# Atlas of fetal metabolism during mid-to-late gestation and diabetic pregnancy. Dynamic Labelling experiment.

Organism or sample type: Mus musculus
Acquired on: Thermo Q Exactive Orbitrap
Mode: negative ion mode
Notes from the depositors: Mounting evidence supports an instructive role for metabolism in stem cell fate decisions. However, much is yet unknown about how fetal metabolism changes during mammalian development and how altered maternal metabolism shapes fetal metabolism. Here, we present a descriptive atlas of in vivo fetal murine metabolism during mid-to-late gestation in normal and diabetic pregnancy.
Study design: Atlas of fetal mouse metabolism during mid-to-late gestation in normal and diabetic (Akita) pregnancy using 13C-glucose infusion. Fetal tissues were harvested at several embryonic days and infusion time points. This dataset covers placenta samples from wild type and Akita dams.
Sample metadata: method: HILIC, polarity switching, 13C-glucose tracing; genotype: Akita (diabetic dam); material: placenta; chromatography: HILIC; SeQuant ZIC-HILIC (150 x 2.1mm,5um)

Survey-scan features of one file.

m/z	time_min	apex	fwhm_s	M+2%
426.9738	2.19	1.1e4	33	-
246.8970	2.24	6.2e4	26	-
180.9248	2.24	3.4e4	22	-
248.8941	2.24	2.2e4	22	-
232.9235	2.24	2.1e4	72	-
185.1106	2.24	1.9e4	75	-
227.0557	2.24	1.7e4	19	-
224.0117	2.24	1.7e4	22	-
118.0032	2.24	1.3e4	72	-
198.9987	2.24	1.3e4	65	-
162.0296	2.24	1.0e4	33	-
194.0116	2.29	2.0e5	29	-
217.0164	2.29	1.1e5	13	-
109.0280	2.29	4.7e4	13	-
74.9893	2.29	2.8e4	16	-
197.0217	2.29	2.4e4	33	-
208.9333	2.29	1.5e4	22	-
125.0230	2.29	1.3e4	49	-
166.0435	2.29	1.1e4	19	-
177.0213	2.35	5.2e4	30	-
96.9834	2.35	1.3e4	65	-
202.0497	2.40	8.6e4	20	-
166.0465	2.40	2.3e4	65	-
100.0389	2.40	1.5e4	68	-
262.8710	2.40	1.4e4	26	-
123.9006	2.45	4.1e4	75	-
127.0498	2.45	3.3e4	82	-
116.9330	2.45	2.3e4	78	-
124.9899	2.45	2.0e4	13	-
132.8664	2.45	2.0e4	33	-
134.8636	2.45	1.0e4	19	-
322.0762	2.45	1.0e4	20	-
188.0010	2.51	1.0e5	13	-
277.0587	2.51	3.9e4	20	-
169.0162	2.51	1.8e4	14	-
125.8988	2.51	1.6e4	59	-
130.9297	2.51	1.4e4	52	-
298.9125	2.51	1.2e4	49	-
108.0440	2.51	1.2e4	56	-
250.0354	2.51	1.0e4	36	-
206.9487	2.56	5.9e4	88	-
279.0558	2.56	1.5e4	14	-
139.0386	2.56	1.0e4	49	-
241.0819	2.62	9.1e4	23	-
184.9662	2.62	3.1e4	78	-
133.9902	2.62	2.3e4	17	-
233.0113	2.62	2.1e4	20	-
198.0396	2.62	1.9e4	30	-
134.9716	2.62	1.8e4	68	-
272.0177	2.62	1.5e4	68	-
180.9593	2.62	1.2e4	62	-
220.9350	2.68	3.7e4	104	-
282.9097	2.68	1.5e4	62	-
240.1422	2.68	1.2e4	59	-
260.1284	2.68	1.1e4	53	-
461.1582	2.68	8.1e3	26	-
203.0007	2.73	8.6e4	13	-
227.9960	2.73	5.4e4	17	-
171.9589	2.73	4.2e4	104	-
226.0472	2.73	1.9e4	20	-
260.9279	2.73	1.9e4	68	-
360.8867	2.73	1.6e4	68	-
158.0597	2.73	1.3e4	17	-
277.1834	2.73	1.1e4	62	-
151.0498	2.79	7.6e4	20	-
198.9530	2.79	4.0e4	126	-
320.8943	2.79	2.3e4	68	-
280.9019	2.79	1.6e4	56	-
136.9899	2.79	1.5e4	26	-
199.0058	2.79	1.4e4	53	-
227.1640	2.79	1.1e4	49	-
291.9101	2.79	1.0e4	39	-
150.0545	2.79	8.5e3	23	-
282.2509	2.79	7.5e3	20	-
163.0168	2.84	1.2e4	13	-
173.1170	2.84	1.1e4	46	-
248.0791	2.84	1.1e4	43	-
191.1063	2.84	1.1e4	16	-
269.1024	2.84	9.5e3	23	-
155.0447	2.90	8.0e4	43	-
252.0868	2.90	6.6e4	49	-
113.0342	2.90	6.4e4	23	-
179.0336	2.90	4.1e4	20	-
168.9979	2.90	2.2e4	13	-
136.0059	2.90	1.7e4	16	-
188.0551	2.90	1.6e4	46	-
171.0760	2.90	1.4e4	40	-
211.0146	2.90	1.3e4	40	-
172.0603	2.90	1.3e4	68	-
255.0969	2.90	1.2e4	36	-
158.1172	2.90	9.8e3	23	-
218.1165	2.90	9.4e3	37	-
227.1275	2.90	8.7e3	23	-
186.0395	2.90	8.3e3	23	-
185.0445	2.90	8.1e3	23	-
190.0707	2.95	2.0e5	39	-
172.9565	2.95	1.3e5	92	-
189.0326	2.95	1.1e5	43	-
154.9459	2.95	1.1e5	88	-
132.0110	2.95	6.0e4	33	-
416.8401	2.95	5.3e4	97	-
193.0810	2.95	3.0e4	39	-
163.0702	2.95	3.0e4	49	-
144.0288	2.95	2.3e4	42	-
222.0759	2.95	2.3e4	49	-
325.1062	2.95	2.2e4	49	-
195.0319	2.95	1.9e4	26	-
143.0448	2.95	1.7e4	37	-
215.0660	2.95	1.6e4	52	-
302.0587	2.95	1.6e4	53	-
174.0757	2.95	1.6e4	65	-
208.0273	2.95	1.6e4	20	-
368.0301	2.95	1.3e4	49	-
240.0842	3.00	1.1e5	62	-
146.0808	3.00	7.4e4	62	-
203.1024	3.00	5.2e4	62	-
180.0322	3.00	4.7e4	43	-
262.0663	3.00	3.5e4	62	-
218.0911	3.00	2.3e4	62	-
177.0391	3.00	2.3e4	16	-
235.0746	3.00	1.4e4	26	-
137.0594	3.00	8.3e3	13	-
160.0600	3.06	2.1e5	52	-
88.0390	3.06	1.3e5	42	-
227.0660	3.06	8.5e4	19	-
129.0178	3.06	7.5e4	23	-
133.0490	3.06	2.9e4	32	-
180.0401	3.06	2.9e4	36	-
122.0233	3.06	1.7e4	68	-
135.0283	3.06	1.5e4	16	-
120.9950	3.06	1.4e4	59	-
322.0761	3.06	1.4e4	16	-
281.0883	3.06	1.2e4	23	-
189.0027	3.12	6.7e4	19	-
99.0072	3.12	3.2e4	23	-
218.1112	3.12	2.0e4	56	-
100.0026	3.12	1.6e4	68	-
242.1749	3.12	1.0e4	43	-
117.0178	3.17	1.3e5	26	-
149.0454	3.17	5.4e4	26	-
263.0431	3.17	4.1e4	19	-
187.9985	3.17	3.9e4	26	-
174.0546	3.17	1.9e4	23	-
472.8062	3.17	1.7e4	22	-
234.0971	3.17	1.6e4	13	-
238.0861	3.22	8.0e4	26	-
255.0877	3.22	3.5e4	23	-
126.9035	3.22	2.9e4	32	-
166.0604	3.22	2.5e4	56	-
84.0077	3.22	1.9e4	68	-
243.0799	3.22	1.8e4	55	-
150.0215	3.22	1.7e4	19	-
375.8427	3.22	1.4e4	22	-
115.0499	3.22	1.0e4	43	-
162.9589	3.27	1.4e5	38	-
135.0436	3.27	9.7e4	33	-
145.0499	3.27	4.4e4	78	-
293.8977	3.27	3.8e4	104	-
159.0283	3.27	3.1e4	26	-
203.0312	3.27	2.8e4	19	-
82.0396	3.27	2.7e4	29	-
144.0552	3.27	2.5e4	23	-
194.0962	3.27	2.4e4	26	-
110.0345	3.27	2.4e4	36	-
249.0481	3.27	1.7e4	19	-
224.0818	3.27	1.4e4	72	-
163.0385	3.33	8.9e4	23	-
279.0670	3.33	4.5e4	13	-
166.9559	3.33	2.8e4	75	-
312.1710	3.33	2.5e4	82	-
262.0857	3.33	2.2e4	36	-
72.9917	3.33	1.5e4	16	-
115.0189	3.38	1.9e5	13	-
178.0165	3.38	7.9e4	23	-
222.0289	3.38	5.2e4	39	-
253.0851	3.38	3.9e4	32	-
326.1864	3.38	2.8e4	170	-
145.9821	3.38	2.4e4	46	-
89.0357	3.44	1.2e5	19	-
89.0304	3.44	7.3e4	26	-
366.8423	3.44	6.7e4	58	-
350.8686	3.44	6.5e4	101	-
276.0841	3.44	5.9e4	26	-
200.0597	3.44	3.3e4	29	-
292.1390	3.44	3.2e4	48	-
246.8968	3.44	2.7e4	26	-
393.9553	3.44	2.4e4	88	-
71.0124	3.49	1.9e5	29	-
201.0561	3.49	1.2e5	32	-
270.9744	3.49	1.1e5	29	-
262.8708	3.49	4.4e4	38	-
92.0422	3.49	4.4e4	23	-
288.9849	3.49	3.5e4	26	-
221.0805	3.49	2.8e4	35	-
258.9202	3.49	2.7e4	82	-
246.0560	3.49	2.6e4	45	-
177.0907	3.49	2.3e4	152	-
302.8632	3.49	2.2e4	35	-
244.9047	3.55	1.7e5	104	-
89.0288	3.55	1.6e5	26	-
